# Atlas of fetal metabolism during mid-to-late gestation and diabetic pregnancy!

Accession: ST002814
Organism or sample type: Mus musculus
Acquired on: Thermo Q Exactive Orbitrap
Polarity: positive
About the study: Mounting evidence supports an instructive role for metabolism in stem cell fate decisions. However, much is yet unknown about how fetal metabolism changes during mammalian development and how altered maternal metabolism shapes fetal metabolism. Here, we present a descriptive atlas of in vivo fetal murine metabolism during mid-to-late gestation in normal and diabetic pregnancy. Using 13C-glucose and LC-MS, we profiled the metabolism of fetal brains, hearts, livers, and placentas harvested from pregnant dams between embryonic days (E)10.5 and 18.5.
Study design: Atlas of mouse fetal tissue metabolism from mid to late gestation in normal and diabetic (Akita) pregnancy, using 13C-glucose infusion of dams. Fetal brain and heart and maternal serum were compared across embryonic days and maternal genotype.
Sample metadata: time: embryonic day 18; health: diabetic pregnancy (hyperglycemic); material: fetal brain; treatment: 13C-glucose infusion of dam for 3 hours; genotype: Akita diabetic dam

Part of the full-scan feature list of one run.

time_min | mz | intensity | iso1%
22.40 | 179.0102 | 4.2e3 | -
22.40 | 215.1570 | 3.9e3 | -
22.47 | 166.0459 | 5.8e4 | -
22.47 | 212.1307 | 4.2e4 | -
22.47 | 97.9916 | 3.7e4 | -
22.47 | 124.0409 | 6.5e3 | -
22.47 | 191.0272 | 5.2e3 | -
22.47 | 165.0702 | 5.1e3 | -
22.47 | 348.9774 | 4.5e3 | -
22.47 | 222.9140 | 4.2e3 | -
22.52 | 139.0177 | 1.2e5 | -
22.52 | 182.0233 | 6.3e4 | -
22.52 | 135.0665 | 3.4e4 | -
22.52 | 141.0507 | 3.4e4 | -
22.52 | 359.9210 | 8.1e3 | -
22.52 | 200.9317 | 8.1e3 | -
22.52 | 223.0500 | 5.3e3 | -
22.52 | 80.0250 | 3.6e3 | -
22.58 | 212.1271 | 5.2e4 | -
22.58 | 198.0967 | 1.4e4 | -
22.58 | 197.0083 | 8.7e3 | -
22.58 | 159.0074 | 7.0e3 | -
22.58 | 143.0482 | 5.5e3 | -
22.58 | 180.0863 | 5.5e3 | -
22.58 | 118.1004 | 4.1e3 | -
22.64 | 212.0631 | 4.6e4 | -
22.64 | 137.9836 | 4.4e4 | -
22.64 | 162.9287 | 3.8e4 | -
22.64 | 120.9723 | 3.3e4 | -
22.64 | 203.9554 | 3.0e4 | -
22.64 | 122.0063 | 3.0e4 | -
22.64 | 136.9496 | 2.1e4 | -
22.64 | 291.0678 | 1.8e4 | -
22.64 | 195.9768 | 1.7e4 | -
22.64 | 275.0902 | 1.4e4 | -
22.64 | 304.9360 | 7.5e3 | -
22.64 | 261.9453 | 5.3e3 | -
22.69 | 202.9213 | 4.9e4 | -
22.69 | 186.9437 | 4.0e4 | -
22.69 | 290.0338 | 1.8e4 | -
